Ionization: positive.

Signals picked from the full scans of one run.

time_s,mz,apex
887,506.248,4.6e1
887,532.475,4.1e1
887,634.620,3.5e1
887,636.662,3.5e1
887,704.697,2.0e1
887,623.624,1.8e1
887,479.449,1.1e1
888,616.577,3.2e1
888,456.436,1.8e1
888,481.447,1.4e1
888,657.600,1.4e1
888,691.712,1.0e1
888,146.986,1.0e1
889,522.502,6.3e1
889,592.568,5.2e1
889,492.444,3.8e1
889,494.465,5.4e1
889,594.599,4.5e1
889,602.563,3.0e1
889,103.954,8.1e0
890,143.962,9.1e1
890,606.574,4.6e1
890,622.613,4.2e1
890,574.536,3.5e1
890,223.989,9.4e1
890,511.501,3.6e1
890,509.481,3.3e1
890,551.512,2.9e1
891,524.514,5.7e1
891,468.438,3.4e1
891,587.491,1.1e1
891,113.963,2.2e1
891,147.961,1.1e1
892,224.990,2.3e1
892,534.498,6.7e1
892,241.889,3.6e1
892,284.908,3.2e1
892,573.486,1.1e1
893,562.523,6.0e1
893,282.274,3.2e1
893,138.972,2.9e1
893,101.508,2.4e1
893,616.585,3.4e1
893,591.543,2.4e1
893,707.650,1.6e1
894,576.538,4.7e1
894,641.610,1.2e1
894,510.500,7.3e1
894,568.581,4.5e1
894,165.994,4.1e1
894,651.644,1.5e1
894,426.401,8.1e0
895,520.488,6.6e1
895,538.529,6.8e1
895,562.507,5.0e1
895,608.605,5.0e1
895,482.453,4.5e1
895,101.007,2.4e1
895,673.642,1.7e1
896,508.476,7.2e1
896,590.555,5.2e1
896,634.606,4.3e1
896,636.635,4.1e1
896,676.648,2.9e1
896,137.961,2.1e1
897,554.564,5.7e1
897,622.610,5.3e1
897,592.563,5.2e1
897,614.553,2.7e1
897,500.483,1.3e1
897,574.529,4.6e1
897,572.507,3.3e1
897,570.485,2.6e1
897,100.962,2.4e1
897,633.603,2.2e1
897,490.441,1.9e1
897,154.963,1.6e1
898,494.466,5.9e1
898,537.517,3.6e1
898,117.959,2.4e1
898,511.489,3.1e1
898,454.441,2.9e1
898,651.645,2.4e1
898,258.900,2.0e1
898,719.726,1.0e1
899,243.885,7.5e1
899,576.548,6.0e1
899,619.563,2.5e1
899,244.894,1.7e1
899,493.451,1.4e1
899,718.710,2.3e1
900,534.494,7.2e1
900,101.071,4.7e1
900,650.641,4.3e1
900,616.562,3.8e1
900,567.553,3.7e1
900,593.575,3.4e1
900,618.598,4.9e1
901,560.518,5.4e1
901,142.990,4.8e1
